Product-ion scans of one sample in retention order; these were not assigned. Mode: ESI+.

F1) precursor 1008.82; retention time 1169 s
331.25 | 4%
425.41 | 5%
429.50 | 5%
431.43 | 7%
443.41 | 7%
449.39 | 46%
513.42 | 4%
515.31 | 8%
531.48 | 4%
595.51 | 5%
603.57 | 7%
621.64 | 44%
639.50 | 90%
657.56 | 100%
727.69 | 51%
923.78 | 71%
941.18 | 5%
941.80 | 79%
959.74 | 9%

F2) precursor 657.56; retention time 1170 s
261.30 | 4%
347.40 | 5%
425.58 | 10%
429.31 | 4%
443.28 | 21%
495.40 | 7%
547.57 | 5%
595.71 | 10%
603.54 | 5%
613.61 | 11%
621.53 | 19%
639.64 | 100%

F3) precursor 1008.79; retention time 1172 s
331.29 | 4%
425.36 | 6%
429.38 | 7%
431.38 | 8%
443.49 | 7%
449.44 | 49%
469.46 | 4%
513.40 | 5%
515.35 | 9%
531.35 | 5%
595.53 | 6%
603.54 | 7%
621.51 | 44%
639.58 | 76%
657.64 | 100%
727.61 | 52%
923.72 | 67%
941.70 | 90%
959.73 | 8%

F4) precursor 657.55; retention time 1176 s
443.44 | 7%
451.33 | 4%
469.44 | 5%
511.24 | 5%
515.56 | 5%
531.73 | 5%
577.50 | 5%
583.63 | 4%
595.71 | 12%
613.64 | 9%
621.55 | 17%
639.60 | 100%

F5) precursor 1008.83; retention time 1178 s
425.43 | 5%
429.37 | 6%
431.40 | 7%
443.45 | 6%
449.37 | 47%
497.37 | 5%
513.48 | 4%
515.43 | 7%
531.42 | 8%
577.55 | 4%
595.62 | 6%
603.56 | 8%
621.50 | 45%
639.60 | 91%
657.60 | 100%
671.67 | 5%
727.60 | 52%
905.57 | 5%
923.80 | 71%
941.66 | 94%
959.79 | 10%

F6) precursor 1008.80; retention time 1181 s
331.22 | 5%
387.40 | 4%
425.52 | 4%
429.47 | 8%
431.34 | 5%
443.49 | 11%
449.40 | 43%
451.44 | 5%
497.45 | 4%
515.43 | 8%
531.41 | 5%
595.58 | 5%
603.65 | 7%
621.64 | 45%
639.51 | 88%
657.53 | 100%
671.61 | 5%
727.68 | 41%
905.78 | 5%
923.73 | 77%
941.71 | 95%
959.75 | 11%

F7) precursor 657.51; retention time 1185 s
387.27 | 6%
389.25 | 6%
411.48 | 6%
425.35 | 6%
429.45 | 13%
443.54 | 6%
449.36 | 10%
533.30 | 4%
577.58 | 7%
595.70 | 16%
613.80 | 6%
621.71 | 15%
639.63 | 100%

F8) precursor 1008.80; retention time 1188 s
331.27 | 5%
413.33 | 4%
429.37 | 5%
431.41 | 6%
443.39 | 12%
449.39 | 42%
513.46 | 5%
515.42 | 7%
531.48 | 6%
603.57 | 6%
621.66 | 40%
639.54 | 87%
657.56 | 100%
727.59 | 47%
923.77 | 70%
941.17 | 4%
941.79 | 82%
959.75 | 8%

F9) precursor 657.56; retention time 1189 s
187.26 | 5%
319.16 | 4%
343.42 | 5%
389.52 | 5%
411.43 | 4%
429.40 | 10%
433.57 | 6%
443.39 | 14%
449.22 | 6%
561.77 | 4%
565.60 | 4%
595.61 | 7%
613.68 | 15%
621.51 | 19%
639.61 | 100%

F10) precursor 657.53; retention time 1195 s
425.44 | 9%
429.42 | 5%
443.37 | 13%
449.25 | 9%
469.40 | 5%
565.61 | 4%
577.72 | 6%
621.61 | 17%
639.50 | 100%

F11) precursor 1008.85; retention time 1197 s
425.46 | 5%
429.32 | 6%
431.39 | 5%
443.43 | 7%
449.38 | 45%
515.43 | 8%
531.42 | 6%
595.70 | 4%
603.63 | 6%
621.53 | 43%
639.50 | 84%
657.55 | 100%
727.71 | 39%
745.65 | 4%
905.84 | 4%
923.82 | 63%
941.68 | 86%
959.75 | 11%

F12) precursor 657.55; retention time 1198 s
276.99 | 5%
331.37 | 5%
387.32 | 5%
425.52 | 7%
429.25 | 8%
443.50 | 16%
449.31 | 11%
453.73 | 5%
455.28 | 5%
469.50 | 7%
531.22 | 4%
547.60 | 5%
577.59 | 5%
603.61 | 8%
613.69 | 7%
621.58 | 39%
639.62 | 100%

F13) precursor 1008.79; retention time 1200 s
331.32 | 5%
389.31 | 5%
429.31 | 5%
431.39 | 7%
443.46 | 9%
449.32 | 50%
451.39 | 4%
497.44 | 5%
513.34 | 5%
515.48 | 7%
531.41 | 8%
595.66 | 5%
603.55 | 6%
621.59 | 42%
639.53 | 87%
657.54 | 100%
671.67 | 6%
727.68 | 46%
905.75 | 4%
923.69 | 69%
941.71 | 93%
959.77 | 12%

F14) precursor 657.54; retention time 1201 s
247.47 | 7%
319.35 | 4%
411.56 | 4%
425.40 | 10%
443.52 | 13%
449.43 | 21%
469.13 | 5%
475.24 | 6%
513.52 | 5%
531.64 | 4%
577.52 | 5%
585.51 | 5%
595.79 | 11%
603.49 | 9%
613.79 | 7%
621.62 | 20%
639.53 | 100%

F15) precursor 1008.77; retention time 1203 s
331.33 | 4%
405.34 | 5%
413.44 | 4%
425.52 | 4%
429.40 | 5%
431.44 | 6%
443.48 | 7%
449.30 | 53%
497.50 | 5%
515.41 | 8%
531.43 | 8%
595.67 | 4%
603.52 | 6%
621.55 | 45%
639.53 | 87%
657.55 | 100%
727.68 | 53%
923.77 | 78%
941.80 | 96%
959.78 | 10%

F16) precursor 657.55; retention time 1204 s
333.23 | 5%
347.32 | 4%
429.35 | 5%
443.47 | 11%
449.43 | 8%
487.12 | 5%
513.40 | 6%
533.13 | 4%
577.49 | 5%
595.64 | 5%
613.64 | 5%
621.46 | 19%
639.54 | 100%

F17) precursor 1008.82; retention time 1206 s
331.29 | 6%
425.43 | 5%
429.37 | 7%
431.33 | 8%
443.41 | 7%
449.30 | 48%
497.45 | 4%
515.50 | 9%
531.37 | 7%
603.62 | 5%
621.62 | 50%
639.51 | 81%
657.55 | 100%
671.54 | 6%
727.67 | 52%
923.79 | 71%
941.69 | 87%
959.88 | 6%

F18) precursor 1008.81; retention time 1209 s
331.30 | 4%
425.52 | 5%
429.46 | 7%
431.39 | 6%
443.46 | 7%
449.36 | 47%
515.45 | 7%
531.38 | 6%
577.60 | 4%
595.47 | 6%
603.63 | 7%
621.50 | 41%
639.59 | 79%
657.58 | 100%
671.59 | 5%
727.61 | 49%
923.80 | 67%
941.79 | 97%
959.81 | 11%

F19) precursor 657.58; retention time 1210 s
291.13 | 5%
371.36 | 6%
425.47 | 4%
429.39 | 5%
443.48 | 6%
469.55 | 10%
531.40 | 5%
603.64 | 4%
613.66 | 5%
621.51 | 22%
639.58 | 100%

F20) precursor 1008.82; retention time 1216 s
425.37 | 5%
429.44 | 5%
431.47 | 4%
443.50 | 7%
449.38 | 37%
497.38 | 4%
513.46 | 4%
515.51 | 7%
531.43 | 6%
577.63 | 5%
595.67 | 6%
603.59 | 6%
621.52 | 39%
639.55 | 89%
657.54 | 100%
671.64 | 6%
727.67 | 45%
905.70 | 5%
923.76 | 63%
941.77 | 82%
959.76 | 9%

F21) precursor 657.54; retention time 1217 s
277.44 | 5%
429.51 | 6%
443.35 | 19%
449.40 | 10%
487.41 | 6%
513.38 | 4%
595.66 | 6%
613.67 | 5%
621.54 | 8%
639.61 | 100%

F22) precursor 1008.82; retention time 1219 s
331.29 | 5%
413.40 | 6%
425.51 | 5%
429.39 | 8%
431.45 | 7%
443.46 | 7%
449.41 | 50%
497.45 | 6%
515.46 | 7%
531.45 | 5%
595.62 | 5%
603.59 | 8%
615.49 | 4%
621.54 | 44%
639.53 | 86%
657.61 | 100%
671.63 | 5%
727.66 | 45%
923.73 | 72%
941.16 | 5%
941.81 | 86%
959.78 | 9%

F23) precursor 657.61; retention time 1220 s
329.35 | 4%
411.46 | 6%
425.52 | 4%
427.35 | 4%
429.38 | 8%
443.44 | 12%
449.51 | 8%
451.46 | 4%
469.53 | 6%
513.27 | 5%
533.38 | 5%
595.43 | 7%
613.71 | 8%
621.66 | 20%
639.60 | 100%

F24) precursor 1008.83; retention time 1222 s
425.52 | 4%
429.44 | 6%
431.44 | 7%
443.45 | 7%
449.33 | 47%
497.47 | 4%
515.46 | 9%
531.44 | 8%
595.62 | 6%
603.54 | 8%
621.54 | 45%
639.52 | 92%
657.62 | 100%
671.59 | 6%
727.67 | 49%
905.73 | 5%
923.72 | 70%
941.76 | 93%
959.65 | 8%

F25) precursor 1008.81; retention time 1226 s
331.31 | 5%
405.34 | 5%
425.38 | 7%
429.43 | 7%
431.40 | 6%
443.42 | 5%
449.36 | 53%
513.42 | 5%
515.43 | 8%
531.40 | 8%
595.64 | 7%
603.58 | 6%
621.52 | 44%
639.62 | 100%
657.51 | 100%
671.57 | 5%
727.64 | 49%
923.71 | 69%
941.74 | 88%
959.76 | 9%

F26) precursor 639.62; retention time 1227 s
250.88 | 5%
313.41 | 5%
333.14 | 4%
365.60 | 6%
371.40 | 5%
387.36 | 5%
391.55 | 8%
393.16 | 4%
405.34 | 9%
413.59 | 5%
425.56 | 4%
427.43 | 6%
451.45 | 4%
469.36 | 10%
561.51 | 5%
565.57 | 9%
577.64 | 8%
585.50 | 5%
595.54 | 20%
603.70 | 18%
621.60 | 100%

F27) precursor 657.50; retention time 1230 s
387.39 | 6%
427.36 | 5%
429.26 | 10%
433.48 | 5%
443.46 | 10%
453.58 | 5%
487.35 | 4%
513.40 | 5%
531.20 | 5%
577.59 | 9%
595.66 | 7%
613.55 | 9%
621.53 | 16%
639.65 | 100%

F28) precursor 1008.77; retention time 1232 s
331.18 | 5%
425.52 | 5%
429.51 | 6%
431.44 | 8%
443.44 | 7%
449.33 | 48%
497.40 | 5%
515.44 | 8%
531.39 | 7%
595.63 | 6%
603.56 | 6%
615.40 | 4%
621.52 | 36%
639.53 | 80%
653.61 | 4%
657.54 | 100%
727.65 | 49%
905.82 | 4%
923.68 | 71%
941.73 | 91%
959.78 | 9%

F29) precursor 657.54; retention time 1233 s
425.59 | 12%
429.44 | 7%
443.39 | 12%
449.53 | 10%
487.70 | 4%
513.47 | 4%
515.33 | 6%
595.67 | 7%
603.51 | 6%
613.54 | 11%
621.68 | 20%
639.51 | 100%

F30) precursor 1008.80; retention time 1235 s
413.33 | 4%
425.43 | 6%
429.38 | 8%
431.46 | 9%
443.43 | 7%
449.44 | 57%
513.46 | 7%
515.48 | 10%
531.47 | 8%
577.51 | 4%
595.66 | 5%
603.66 | 6%
615.56 | 6%
621.52 | 50%
639.59 | 99%
657.54 | 100%
671.60 | 5%
727.70 | 59%
905.84 | 6%
923.72 | 82%
941.77 | 99%
959.83 | 12%

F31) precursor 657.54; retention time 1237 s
291.39 | 7%
411.32 | 5%
425.44 | 11%
429.29 | 5%
443.52 | 10%
449.32 | 8%
453.50 | 6%
469.70 | 5%
565.66 | 9%
579.66 | 4%
585.67 | 6%
595.40 | 9%
603.44 | 5%
613.91 | 7%
621.63 | 22%
639.58 | 100%

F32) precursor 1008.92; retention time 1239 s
331.23 | 5%
429.46 | 6%
431.42 | 5%
443.45 | 5%
449.43 | 51%
497.53 | 6%
515.43 | 8%
531.40 | 6%
595.67 | 5%
603.62 | 9%
615.39 | 4%
621.50 | 46%
639.55 | 81%
657.52 | 100%
671.60 | 6%
727.68 | 48%
923.80 | 69%
941.69 | 83%
959.77 | 9%

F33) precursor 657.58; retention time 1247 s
201.13 | 9%
331.34 | 6%
425.55 | 6%
429.41 | 9%
443.51 | 9%
449.30 | 11%
513.49 | 13%
595.65 | 6%
613.67 | 13%
621.51 | 24%
639.57 | 100%

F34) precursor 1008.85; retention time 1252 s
331.29 | 6%
389.35 | 5%
425.45 | 6%
429.41 | 6%
431.43 | 8%
443.44 | 7%
449.41 | 47%
513.46 | 5%
515.50 | 11%
531.44 | 7%
595.60 | 6%
603.58 | 8%
615.45 | 4%
621.62 | 45%
639.60 | 85%
657.54 | 100%
671.63 | 6%
727.59 | 54%
923.79 | 77%
941.72 | 84%
959.67 | 12%

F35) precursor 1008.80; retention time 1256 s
413.33 | 4%
425.52 | 4%
429.35 | 5%
431.40 | 8%
443.45 | 10%
449.34 | 49%
515.47 | 10%
531.53 | 7%
595.62 | 6%
603.54 | 8%
621.51 | 47%
639.53 | 81%
657.55 | 100%
671.58 | 4%
727.68 | 49%
923.70 | 66%
941.68 | 86%
959.77 | 11%

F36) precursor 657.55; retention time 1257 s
227.03 | 5%
263.45 | 4%
281.40 | 6%
357.40 | 4%
429.57 | 4%
443.39 | 11%
449.34 | 8%
469.12 | 6%
469.73 | 10%
479.48 | 5%
565.54 | 6%
577.50 | 4%
603.47 | 6%
613.62 | 4%
621.53 | 23%
639.52 | 100%

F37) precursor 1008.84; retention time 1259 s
331.37 | 4%
425.35 | 4%
429.40 | 6%
431.40 | 5%
443.39 | 9%
449.36 | 41%
515.34 | 7%
531.54 | 5%
533.42 | 5%
603.57 | 5%
621.56 | 35%
639.50 | 77%
657.53 | 100%
727.64 | 48%
923.79 | 56%
941.64 | 81%
959.76 | 9%

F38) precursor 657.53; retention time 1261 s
333.28 | 4%
411.45 | 5%
425.46 | 4%
429.52 | 8%
443.54 | 8%
449.27 | 7%
469.53 | 17%
471.62 | 4%
513.55 | 8%
531.41 | 8%
561.59 | 4%
565.72 | 6%
595.71 | 5%
603.57 | 5%
613.54 | 9%
621.62 | 26%
639.57 | 100%

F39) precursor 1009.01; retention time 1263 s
389.43 | 4%
425.50 | 7%
429.48 | 6%
431.47 | 7%
443.44 | 5%
449.38 | 44%
515.46 | 7%
531.39 | 6%
595.71 | 6%
603.61 | 6%
621.58 | 44%
639.60 | 87%
657.51 | 100%
727.57 | 47%
923.24 | 7%
923.85 | 61%
941.75 | 93%
959.79 | 11%

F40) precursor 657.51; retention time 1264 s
213.06 | 5%
228.97 | 4%
319.13 | 4%
349.09 | 5%
389.35 | 8%
413.25 | 4%
425.39 | 5%
433.33 | 5%
443.35 | 17%
513.55 | 6%
583.54 | 8%
595.78 | 10%
613.38 | 9%
621.42 | 15%
639.63 | 100%

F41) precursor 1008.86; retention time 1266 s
331.18 | 6%
429.38 | 4%
431.30 | 5%
443.33 | 7%
449.34 | 51%
497.31 | 4%
513.35 | 5%
515.41 | 9%
531.49 | 8%
577.62 | 5%
595.52 | 8%
603.51 | 6%
615.45 | 4%
621.58 | 43%
639.55 | 88%
657.53 | 100%
727.66 | 56%
905.71 | 5%
923.81 | 73%
941.23 | 7%
941.84 | 78%
959.64 | 10%

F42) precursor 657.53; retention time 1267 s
295.16 | 7%
320.91 | 5%
425.31 | 13%
433.45 | 4%
453.27 | 4%
455.41 | 5%
469.52 | 8%
513.77 | 4%
515.48 | 7%
561.90 | 6%
583.46 | 4%
595.65 | 8%
603.53 | 5%
613.45 | 14%
621.55 | 12%
639.62 | 100%

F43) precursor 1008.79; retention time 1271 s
331.35 | 4%
425.48 | 5%
429.42 | 9%
431.37 | 7%
443.47 | 7%
449.41 | 49%
497.46 | 5%
513.44 | 5%
515.40 | 5%
531.48 | 8%
603.60 | 7%
621.55 | 51%
639.52 | 74%
657.61 | 100%
671.57 | 6%
727.62 | 49%
745.58 | 5%
905.79 | 6%
923.77 | 62%
941.69 | 86%
959.79 | 10%

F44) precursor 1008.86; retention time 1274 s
425.35 | 5%
429.45 | 6%
431.48 | 5%
443.48 | 9%
449.36 | 43%
469.44 | 4%
513.44 | 4%
515.44 | 9%
531.41 | 6%
577.59 | 6%
595.50 | 4%
621.60 | 40%
639.62 | 80%
657.59 | 100%
671.62 | 7%
689.78 | 4%
727.55 | 44%
905.67 | 5%
923.74 | 79%
941.66 | 77%
959.91 | 8%

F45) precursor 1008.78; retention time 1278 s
405.42 | 4%
425.42 | 4%
429.30 | 5%
443.40 | 5%
449.34 | 46%
515.43 | 7%
531.59 | 7%
577.54 | 5%
595.61 | 5%
603.63 | 7%
621.64 | 35%
639.52 | 68%
657.57 | 100%
671.55 | 5%
727.58 | 41%
923.77 | 54%
941.67 | 84%
959.85 | 7%

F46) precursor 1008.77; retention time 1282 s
331.30 | 7%
389.41 | 6%
413.37 | 4%
431.34 | 9%
443.48 | 6%
449.34 | 44%
513.44 | 5%
515.44 | 10%
531.37 | 5%
595.66 | 6%
603.72 | 5%
615.46 | 5%
621.60 | 43%
639.54 | 79%
657.55 | 100%
671.56 | 4%
689.56 | 4%
727.66 | 41%
923.73 | 57%
941.70 | 82%
959.89 | 9%

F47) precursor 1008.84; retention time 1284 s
331.35 | 6%
429.30 | 6%
431.45 | 7%
443.43 | 4%
449.47 | 40%
451.52 | 5%
515.45 | 9%
531.34 | 7%
595.58 | 7%
603.64 | 8%
621.59 | 46%
639.65 | 88%
657.56 | 100%
671.65 | 6%
727.62 | 48%
923.70 | 56%
941.71 | 75%
959.78 | 13%

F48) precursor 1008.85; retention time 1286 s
331.32 | 6%
411.51 | 4%
425.48 | 6%
429.33 | 7%
431.44 | 9%
443.37 | 8%
449.35 | 43%
497.41 | 5%
515.40 | 5%
533.49 | 5%
577.61 | 7%
595.55 | 6%
603.57 | 6%
615.43 | 6%
621.54 | 47%
639.53 | 71%
657.59 | 100%
671.52 | 7%
727.60 | 41%
923.83 | 56%
941.76 | 87%
959.79 | 8%

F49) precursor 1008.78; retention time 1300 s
331.41 | 7%
429.31 | 6%
443.42 | 8%
449.40 | 47%
513.49 | 5%
515.42 | 12%
531.48 | 6%
595.71 | 8%
621.52 | 48%
639.61 | 88%
653.88 | 5%
657.63 | 100%
671.70 | 4%
727.68 | 49%
745.86 | 7%
923.75 | 77%
941.72 | 90%
959.69 | 10%

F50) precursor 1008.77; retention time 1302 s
405.33 | 4%
429.42 | 9%
443.44 | 6%
449.43 | 47%
451.45 | 6%
515.46 | 9%
531.49 | 15%
577.32 | 5%
595.72 | 5%
603.61 | 5%
621.53 | 43%
639.58 | 83%
657.54 | 100%
671.50 | 4%
727.56 | 46%
923.72 | 81%
941.80 | 86%
956.27 | 5%
959.79 | 6%

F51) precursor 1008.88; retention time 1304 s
389.37 | 5%
405.37 | 5%
429.44 | 8%
431.51 | 6%
443.36 | 9%
449.26 | 39%
495.48 | 4%
513.34 | 5%
515.52 | 7%
595.32 | 5%
603.67 | 13%
621.56 | 38%
639.55 | 78%
657.65 | 100%
671.67 | 6%
727.66 | 49%
923.77 | 78%
941.78 | 89%
959.70 | 8%

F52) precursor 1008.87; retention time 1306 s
331.29 | 5%
387.41 | 6%
413.34 | 6%
425.35 | 6%
429.44 | 5%
431.41 | 6%
443.56 | 6%
449.43 | 44%
497.38 | 5%
513.41 | 5%
515.43 | 9%
531.33 | 6%
595.55 | 7%
603.58 | 5%
621.64 | 29%
639.49 | 73%
657.60 | 100%
671.59 | 5%
727.68 | 40%
923.79 | 57%
941.76 | 80%
959.70 | 7%

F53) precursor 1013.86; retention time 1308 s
729.79 | 4%
963.90 | 7%
969.93 | 18%
970.94 | 9%
981.97 | 5%
995.87 | 100%
996.88 | 28%

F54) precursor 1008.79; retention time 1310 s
425.32 | 6%
429.45 | 4%
431.37 | 6%
443.41 | 5%
449.33 | 44%
469.49 | 4%
497.52 | 5%
513.47 | 4%
515.50 | 8%
531.35 | 4%
615.55 | 5%
621.51 | 31%
639.63 | 80%
657.56 | 85%
671.72 | 6%
727.59 | 35%
905.68 | 6%
923.84 | 72%
941.70 | 100%
959.78 | 13%

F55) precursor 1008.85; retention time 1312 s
405.32 | 6%
425.43 | 5%
443.42 | 5%
449.38 | 47%
513.50 | 5%
515.34 | 5%
531.43 | 5%
595.57 | 7%
621.60 | 46%
639.59 | 91%
653.72 | 6%
657.54 | 100%
727.62 | 54%
745.63 | 6%
923.16 | 8%
923.87 | 71%
941.70 | 80%
959.65 | 9%

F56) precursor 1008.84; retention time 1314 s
331.56 | 6%
425.41 | 5%
429.37 | 8%
443.49 | 12%
449.34 | 55%
451.45 | 5%
513.45 | 8%
531.42 | 6%
575.46 | 4%
577.55 | 8%
595.64 | 8%
603.75 | 13%
621.62 | 30%
639.58 | 100%
657.59 | 90%
727.55 | 43%
745.73 | 4%
923.83 | 59%
941.82 | 97%
959.66 | 16%

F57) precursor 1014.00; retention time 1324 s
729.59 | 6%
963.86 | 4%
964.91 | 4%
969.93 | 14%
970.98 | 10%
995.91 | 100%
996.90 | 40%

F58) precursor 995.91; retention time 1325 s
585.69 | 11%
586.56 | 5%
603.58 | 6%
629.54 | 27%
630.59 | 7%
667.61 | 24%
668.75 | 7%
711.61 | 100%
712.70 | 26%
729.60 | 29%
730.78 | 5%
749.89 | 5%
945.81 | 7%
946.91 | 6%
951.87 | 64%
953.03 | 21%
963.85 | 17%
964.95 | 8%

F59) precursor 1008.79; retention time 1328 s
369.46 | 4%
425.47 | 5%
429.54 | 10%
431.42 | 7%
443.27 | 8%
449.33 | 34%
451.42 | 4%
497.55 | 7%
515.37 | 6%
531.35 | 5%
595.70 | 7%
603.55 | 9%
621.63 | 45%
639.61 | 99%
657.56 | 100%
671.76 | 8%
727.52 | 48%
923.77 | 65%
941.65 | 91%
959.81 | 12%

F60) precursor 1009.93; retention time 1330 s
426.57 | 10%
431.37 | 6%
449.37 | 29%
450.41 | 25%
480.69 | 5%
497.50 | 5%
515.57 | 5%
578.60 | 5%
596.87 | 5%
621.50 | 19%
622.51 | 33%
639.58 | 33%
640.63 | 52%
657.65 | 36%
658.57 | 72%
672.67 | 5%
727.66 | 12%
728.68 | 37%
746.75 | 6%
924.76 | 76%
942.70 | 100%
960.76 | 11%

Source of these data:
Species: Celastrus orbiculatus
Acquired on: Thermo LTQ
Dataset: 20200424 Celastrace orbiculatus CBNU
Repository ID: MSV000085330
